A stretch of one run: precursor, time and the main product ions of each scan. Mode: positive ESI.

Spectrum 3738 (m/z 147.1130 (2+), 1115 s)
153.8244:62 131.8764:48 130.0863:575 91.2223:47 91.1871:43 86.3564:59 83.3884:43 79.7727:59 70.0659:999 64.4103:45

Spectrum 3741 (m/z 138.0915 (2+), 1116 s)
121.0650:999 103.0547:96 95.0500:53 93.0704:87 91.0549:84

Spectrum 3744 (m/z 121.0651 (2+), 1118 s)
121.0651:999 105.0452:104 103.0547:333 95.0497:152 93.0705:295 91.0549:235 77.0393:48 53.0395:54

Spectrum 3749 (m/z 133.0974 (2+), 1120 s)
116.0709:456 115.0871:44 110.0717:40 87.5317:39 83.6836:39 80.0834:75 76.7616:39 76.7112:59 73.5471:44 70.0659:999

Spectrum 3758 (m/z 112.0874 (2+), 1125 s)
112.0873:297 95.0609:999 83.0611:62 68.0504:71

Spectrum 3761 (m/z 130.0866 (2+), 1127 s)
130.0864:431 84.0817:46 70.0659:999

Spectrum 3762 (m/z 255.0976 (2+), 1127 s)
196.1163:32 133.0501:36 123.0556:999 106.0294:41 80.0500:49

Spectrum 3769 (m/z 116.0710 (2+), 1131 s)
116.0708:313 70.0659:999

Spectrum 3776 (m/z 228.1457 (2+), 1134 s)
228.1456:999 211.1198:97 169.0973:388 141.1024:137 99.0557:109 98.0605:231 96.0812:44 87.5581:29 73.5575:27 70.0659:25

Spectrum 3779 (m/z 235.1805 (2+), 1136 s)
235.1806:465 86.0970:999 58.0659:61

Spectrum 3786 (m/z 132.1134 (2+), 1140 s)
154.3762:78 132.1139:63 115.0869:999 98.0607:662 86.0970:621 83.5704:64 80.1096:64 79.9818:62 72.0814:436 55.0553:173

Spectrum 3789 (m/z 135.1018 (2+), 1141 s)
154.3769:245 138.5489:200 87.4579:198 77.9344:202 76.6124:194 73.5427:249 73.4931:209 73.4692:187 73.0657:999 59.0501:933

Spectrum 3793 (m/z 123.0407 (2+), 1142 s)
118.0351:308 106.0290:229 100.0248:999 99.6409:56 96.0448:218 86.5179:63 82.0145:232 80.0502:805 78.0346:188 72.6757:61

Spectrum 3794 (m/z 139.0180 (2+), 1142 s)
153.5851:170 123.3487:152 122.0688:704 83.0693:145 79.6288:174 79.4565:147 73.0315:141 70.0008:143 56.9656:999 56.9630:155

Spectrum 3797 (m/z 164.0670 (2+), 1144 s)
141.0514:29 123.0558:85 123.0402:108 118.0351:343 107.8739:21 100.0248:999 82.0143:245

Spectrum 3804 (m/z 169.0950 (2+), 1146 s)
169.0954:999 152.0700:196 141.1027:136 134.0600:53 100.3577:48 87.5033:46 80.0403:46 76.6724:46 73.5355:48 58.9336:58

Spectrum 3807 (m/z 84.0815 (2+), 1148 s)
84.0814:999 79.7749:10 79.7138:10 73.2126:11 70.2572:10 67.4554:10 67.4512:10 67.0551:15 56.0503:156 55.0551:11

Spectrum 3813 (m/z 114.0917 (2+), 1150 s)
114.0916:999 96.0813:42 79.6059:15 79.5782:15 79.4653:12 79.0549:82 77.9404:18 70.6946:12 69.0705:62 68.0503:14

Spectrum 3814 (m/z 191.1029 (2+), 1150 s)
191.1026:110 147.1129:313 130.0864:788 129.1028:33 128.0711:36 84.0814:999 83.4035:27 79.8272:29 76.4917:30 56.0503:40

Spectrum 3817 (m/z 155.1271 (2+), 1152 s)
155.1271:119 137.1035:504 90.0952:999 72.0719:26 60.0574:46

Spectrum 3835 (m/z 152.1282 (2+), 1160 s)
135.1017:136 117.0913:175 89.0604:49 84.0816:82 80.2864:26 76.9046:24 73.0656:111 70.7564:23 70.0660:62 59.0500:999

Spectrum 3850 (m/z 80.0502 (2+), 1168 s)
80.0502:999 53.0394:18

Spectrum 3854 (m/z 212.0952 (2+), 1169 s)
212.0953:999 195.1129:65 168.0687:8 123.0113:33 90.0919:28 88.0763:16 72.0816:47 70.0659:16 59.0500:12 58.0660:48

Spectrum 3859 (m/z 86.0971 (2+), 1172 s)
86.0971:999 83.7135:5 80.0311:6 76.6607:5 73.5892:5 73.5727:6 73.5624:5 73.5029:7 70.5326:6 69.0708:52

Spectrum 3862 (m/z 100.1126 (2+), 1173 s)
100.1124:306 87.6251:43 83.0862:999 82.0657:75 80.1077:51 76.6559:44 73.5690:44 70.5876:44 56.0504:46 55.0551:508

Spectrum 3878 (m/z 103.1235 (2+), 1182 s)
86.0971:999 69.0706:83

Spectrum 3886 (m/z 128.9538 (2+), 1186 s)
128.9537:999 121.7873:41 96.2272:37 87.5083:29 84.0814:58 83.6609:29 83.0695:30 77.9444:31 73.5577:33 62.9825:204

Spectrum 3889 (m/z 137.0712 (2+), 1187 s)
137.0710:999 110.0606:27 96.0450:30 94.0657:180 92.0500:26 90.0948:10 86.3624:9 79.6941:10 77.9444:10 73.1903:10

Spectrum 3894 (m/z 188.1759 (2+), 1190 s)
188.1758:999 171.1492:476 117.1024:106 114.0915:76 112.1128:32 100.0762:397 84.0815:54 72.0816:694 72.0451:32 58.0660:77

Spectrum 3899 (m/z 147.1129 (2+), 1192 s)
147.1128:98 130.0864:524 84.0814:999 79.7551:24 70.0658:56 56.0505:23

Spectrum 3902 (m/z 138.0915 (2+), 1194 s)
154.3243:50 121.0650:999 103.0548:72 96.2172:62 95.0689:67 95.0498:44 93.0706:63 91.0547:57 80.0899:60 73.5530:45

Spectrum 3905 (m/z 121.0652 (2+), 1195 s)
121.0651:999 105.0454:109 104.9437:15 103.0547:338 95.0498:154 93.0705:296 91.0548:236 79.2321:15 77.0392:53 53.0395:69

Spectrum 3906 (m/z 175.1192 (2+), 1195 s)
175.1191:999 158.0923:125 157.1084:31 153.7334:29 130.0978:112 116.0709:340 86.0972:119 72.0816:34 70.0659:733 60.0564:346

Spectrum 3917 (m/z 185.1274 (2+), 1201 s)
185.1274:999 167.1028:119 138.5632:23 138.1056:115 138.0628:23 122.0848:300 75.0764:767 73.4780:22 70.6943:23 64.0509:280

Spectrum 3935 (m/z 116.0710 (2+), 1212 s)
116.0709:314 96.2264:23 80.0467:22 76.6869:20 73.6196:21 70.5969:20 70.0659:999

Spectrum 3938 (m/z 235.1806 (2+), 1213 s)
235.1807:516 86.0971:999 58.0660:53

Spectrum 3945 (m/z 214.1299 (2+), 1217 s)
214.1297:999 197.1030:107 155.0816:398 127.0868:104 98.0604:192 85.0404:172 79.8848:19 79.8252:20 77.9429:20 70.0658:51

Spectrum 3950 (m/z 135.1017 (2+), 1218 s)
107.8771:158 96.2035:207 91.7804:148 86.3629:199 80.1282:174 77.9433:195 73.6833:162 73.0658:798 70.6978:198 59.0500:999

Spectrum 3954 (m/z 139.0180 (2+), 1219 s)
153.9117:247 123.3849:174 122.0687:253 121.7844:194 87.1258:176 79.8460:165 79.7194:182 77.9436:179 64.4166:170 56.9657:999

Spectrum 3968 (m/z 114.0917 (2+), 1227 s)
114.0917:999 107.8819:13 96.0813:59 79.9069:13 79.8430:13 79.0549:80 76.3629:14 73.3304:13 73.2351:15 69.0706:59

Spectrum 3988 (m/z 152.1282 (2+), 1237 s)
135.1014:120 117.0914:127 89.0606:46 73.0656:109 59.0500:999

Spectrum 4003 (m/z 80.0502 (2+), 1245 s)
80.0502:999 53.0395:17

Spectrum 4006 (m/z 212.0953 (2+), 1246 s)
212.0951:999 195.1126:65 168.0692:13 123.0111:37 90.0918:33 88.0763:17 72.0816:43 70.0657:21 59.0501:11 58.0660:51

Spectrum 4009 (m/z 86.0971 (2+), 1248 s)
86.0971:999 79.5858:7 77.9435:7 76.3788:7 76.3592:7 73.2264:7 73.1168:7 70.2651:7 69.0706:69 67.4164:7

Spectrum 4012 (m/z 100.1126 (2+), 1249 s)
100.1125:322 83.0862:999 73.4777:20 56.0504:25 55.0551:519

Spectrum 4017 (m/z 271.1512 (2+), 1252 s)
271.1512:999 254.1246:98 212.1031:158 195.0757:149 153.0658:157 125.0710:157 110.0605:50 82.0658:50 71.0499:54 70.0659:60

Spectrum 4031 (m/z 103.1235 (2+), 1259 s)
86.0971:999 69.0706:84

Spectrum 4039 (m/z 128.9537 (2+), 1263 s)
128.9536:999 107.8910:35 100.0121:27 96.2371:30 79.2472:33 79.2220:26 77.9534:29 76.1212:25 62.9825:195 58.9421:32

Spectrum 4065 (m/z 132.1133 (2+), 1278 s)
154.1023:28 154.0875:26 132.1133:999 107.8892:25 90.0918:193 87.0095:23 86.0972:232 73.0655:355 60.0564:182 55.0551:217

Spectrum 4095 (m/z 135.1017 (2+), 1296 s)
132.2966:154 96.2186:177 86.3584:149 83.7032:164 80.1073:153 80.1018:231 80.0453:192 79.9968:154 73.0655:999 59.0500:829

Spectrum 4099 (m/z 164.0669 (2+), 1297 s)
141.0509:48 123.0408:109 118.0351:330 100.0248:999 86.3626:24 82.0144:205

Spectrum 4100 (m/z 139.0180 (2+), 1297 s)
153.4129:243 153.4005:259 131.5193:297 79.6205:313 76.2680:302 73.1798:247 73.1230:274 70.1744:242 70.1687:246 56.9657:999

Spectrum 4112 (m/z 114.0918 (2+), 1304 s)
114.0917:999 97.0657:15 96.0814:54 87.4022:15 80.0901:12 79.9718:13 79.0549:87 76.6042:13 73.5539:14 69.0708:56

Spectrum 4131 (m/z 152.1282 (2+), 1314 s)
135.1018:107 117.0914:135 89.0603:40 73.0654:104 59.0500:999

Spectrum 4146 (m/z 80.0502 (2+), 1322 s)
80.0502:999 53.0395:18

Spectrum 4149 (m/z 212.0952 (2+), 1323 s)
212.0951:999 195.1129:47 123.0109:29 90.0921:33 88.0764:16 80.0935:6 72.0815:40 70.0659:16 58.0660:53

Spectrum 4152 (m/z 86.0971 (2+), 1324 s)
86.0970:999 70.4001:5 69.0707:58

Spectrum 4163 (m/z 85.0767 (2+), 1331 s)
100.5534:6 87.3107:6 85.0767:999 79.8787:6 79.8668:6 76.5169:6 73.4212:6 70.3993:8 68.0503:88 58.9338:5

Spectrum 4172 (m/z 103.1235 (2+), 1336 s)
86.0970:999 69.0706:79

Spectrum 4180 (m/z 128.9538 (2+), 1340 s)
128.9537:999 107.8850:29 87.4983:30 83.6724:31 80.1377:32 76.7614:36 73.5419:36 73.5184:38 70.5543:37 62.9827:180

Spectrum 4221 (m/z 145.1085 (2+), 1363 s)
145.1082:383 128.1070:197 128.0821:257 118.0737:101 116.0581:39 96.2305:34 86.0970:258 86.0607:999 76.6470:42 60.0565:63

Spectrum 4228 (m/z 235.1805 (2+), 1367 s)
235.1807:467 86.0971:999 58.0660:49

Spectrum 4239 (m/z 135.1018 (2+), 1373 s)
87.5350:235 83.6866:214 80.0941:253 80.0873:211 76.7216:278 76.6723:217 76.5848:213 73.0658:999 70.5807:244 59.0501:995

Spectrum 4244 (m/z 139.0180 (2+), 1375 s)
153.4979:195 153.4856:178 131.5908:192 121.7831:174 107.8778:174 73.2124:165 73.1162:183 73.0510:166 58.9349:208 56.9657:999

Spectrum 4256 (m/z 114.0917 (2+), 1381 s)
114.0917:999 96.0811:53 87.3672:14 79.9168:15 79.0549:67 76.5770:17 73.4204:15 73.3983:15 70.4344:16 69.0708:61

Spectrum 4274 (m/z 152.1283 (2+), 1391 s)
135.1017:125 121.7903:24 117.0912:162 89.0603:38 86.3678:23 79.9786:28 77.9472:26 73.0655:144 70.4521:28 59.0500:999

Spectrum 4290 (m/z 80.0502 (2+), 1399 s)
80.0502:999 53.0395:15

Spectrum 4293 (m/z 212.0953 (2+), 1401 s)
212.0952:999 195.1128:36 168.0690:9 123.0113:30 90.0920:33 88.0764:15 86.7079:6 72.0815:40 70.0660:14 58.0660:48

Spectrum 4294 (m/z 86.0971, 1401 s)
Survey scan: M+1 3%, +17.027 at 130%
86.0971:999 69.0706:60

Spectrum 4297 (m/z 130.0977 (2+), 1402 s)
130.0975:588 112.0874:183 87.1451:57 84.0814:55 79.7859:50 79.7012:48 76.3751:53 76.3478:52 73.2274:46 70.0659:999

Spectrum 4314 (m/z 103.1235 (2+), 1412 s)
86.0971:999 69.0707:75

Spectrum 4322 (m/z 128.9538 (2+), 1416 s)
132.2740:29 128.9536:999 121.7871:28 107.8836:31 96.2251:27 80.1317:41 80.1065:30 76.5705:33 70.6143:29 62.9827:155

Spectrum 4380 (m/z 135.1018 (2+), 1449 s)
154.3291:333 121.7783:266 107.8711:288 80.1444:286 79.9447:256 76.7306:237 73.5757:217 73.0656:965 59.0501:999 58.9329:253

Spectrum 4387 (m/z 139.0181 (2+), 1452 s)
154.1209:180 100.2353:184 87.0382:149 79.7710:151 79.6922:161 79.6872:140 79.5923:165 76.2860:205 73.0999:158 56.9656:999

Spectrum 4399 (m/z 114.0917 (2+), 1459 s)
114.0917:999 107.8709:12 96.2230:12 96.0814:46 79.9750:13 79.9218:17 79.0550:57 73.4477:15 69.0706:58 68.0503:15

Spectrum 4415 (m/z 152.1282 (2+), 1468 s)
154.2574:21 135.1019:128 117.0915:126 89.0602:37 77.9440:21 73.5389:22 73.0654:141 64.4170:20 59.0500:999

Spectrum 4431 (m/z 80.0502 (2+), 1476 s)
80.0502:999 53.0394:14

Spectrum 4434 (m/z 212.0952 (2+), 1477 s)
212.0951:999 195.1128:24 168.0690:11 123.0113:38 90.0920:34 88.0765:14 72.0816:40 70.0660:12 59.0501:11 58.0659:55

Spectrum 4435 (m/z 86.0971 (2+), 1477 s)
86.0971:999 69.0706:55

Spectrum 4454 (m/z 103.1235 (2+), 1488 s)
86.0971:999 69.0707:77

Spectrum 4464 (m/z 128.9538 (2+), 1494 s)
128.9537:999 107.8761:28 83.4862:25 79.8973:27 79.8722:25 76.5346:22 73.3805:36 73.3582:24 70.5956:25 62.9825:188

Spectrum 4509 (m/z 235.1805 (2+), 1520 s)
235.1808:460 86.0971:999 58.0660:50

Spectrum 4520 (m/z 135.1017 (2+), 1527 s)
154.2974:267 80.0151:343 79.8807:280 77.9405:343 76.6455:303 73.4881:265 73.0657:999 64.4138:311 59.0501:956 54.1254:297

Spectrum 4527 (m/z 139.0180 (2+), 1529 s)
154.3622:299 91.4341:296 83.4883:257 79.9847:264 79.9010:339 79.8962:296 79.8744:262 76.5397:284 73.3823:373 56.9657:999

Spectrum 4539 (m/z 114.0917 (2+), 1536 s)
121.7840:12 114.0917:999 107.8783:11 96.0812:74 79.0549:49 76.6313:12 76.5180:12 72.0813:11 69.0706:55 58.9348:12

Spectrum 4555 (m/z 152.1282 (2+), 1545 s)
154.3372:21 135.1016:105 117.0916:172 107.8816:22 89.0602:28 76.6773:23 73.3538:25 73.0656:91 70.3946:20 59.0500:999

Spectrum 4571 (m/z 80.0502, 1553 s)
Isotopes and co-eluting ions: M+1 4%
80.0502:999 53.0395:16

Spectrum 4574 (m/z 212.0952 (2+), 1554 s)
212.0951:999 195.1129:19 168.0685:10 123.0114:31 90.0920:33 88.0764:13 72.0816:37 59.0501:13 58.0660:50

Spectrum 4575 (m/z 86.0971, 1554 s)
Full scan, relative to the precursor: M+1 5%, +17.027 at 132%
86.0971:999 69.0707:60

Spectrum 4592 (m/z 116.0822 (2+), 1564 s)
116.0821:999 98.0718:675 76.6093:27 76.5221:25 74.0608:28 73.4458:26 72.0564:80 70.0659:500 60.0565:98 57.0342:33

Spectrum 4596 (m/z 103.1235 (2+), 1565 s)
86.0971:999 69.0707:78

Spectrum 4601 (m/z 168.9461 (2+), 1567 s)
128.9537:999

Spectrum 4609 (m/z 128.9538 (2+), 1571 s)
128.9537:999 107.8805:10 96.2295:6 87.3639:7 80.0137:6 77.9446:7 76.8303:6 76.7456:6 62.9825:236 61.9748:24

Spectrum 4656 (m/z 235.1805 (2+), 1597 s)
235.1807:451 86.0971:999 58.0661:72

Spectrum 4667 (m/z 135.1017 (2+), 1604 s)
86.5907:251 86.5110:231 79.2321:258 79.2272:304 79.2218:231 75.8928:296 73.0656:999 72.7643:292 72.7599:235 59.0500:700

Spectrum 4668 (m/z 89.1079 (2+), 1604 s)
72.0816:999 72.0452:36

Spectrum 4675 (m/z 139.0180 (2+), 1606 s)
154.4058:208 132.3695:226 121.7878:223 87.4398:187 80.0018:278 76.5625:205 70.6998:187 70.5177:198 64.4175:226 56.9655:999

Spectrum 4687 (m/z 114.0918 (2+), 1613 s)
114.0917:999 107.8799:12 96.0812:45 79.0549:56 76.5331:12 73.4468:13 73.3794:12 70.4334:12 69.0708:60 68.0502:11

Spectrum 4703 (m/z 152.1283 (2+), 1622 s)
135.1018:129 117.0915:117 96.2270:27 89.0604:23 73.4313:20 73.0657:102 59.0500:999

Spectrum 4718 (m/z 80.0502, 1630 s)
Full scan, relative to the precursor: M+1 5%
80.0502:999 53.0395:19

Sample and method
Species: Homo sapiens
Acquired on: Thermo Q Exactive HF hybrid Orbitrap
Material: feces
Time: infancy
Clinical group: peanut allergic
Sample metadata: chromatography: HILIC; SeQuant ZIC-pHILIC (150 x 2.1 mm,5um); allergic infant: Allergic infant
Project: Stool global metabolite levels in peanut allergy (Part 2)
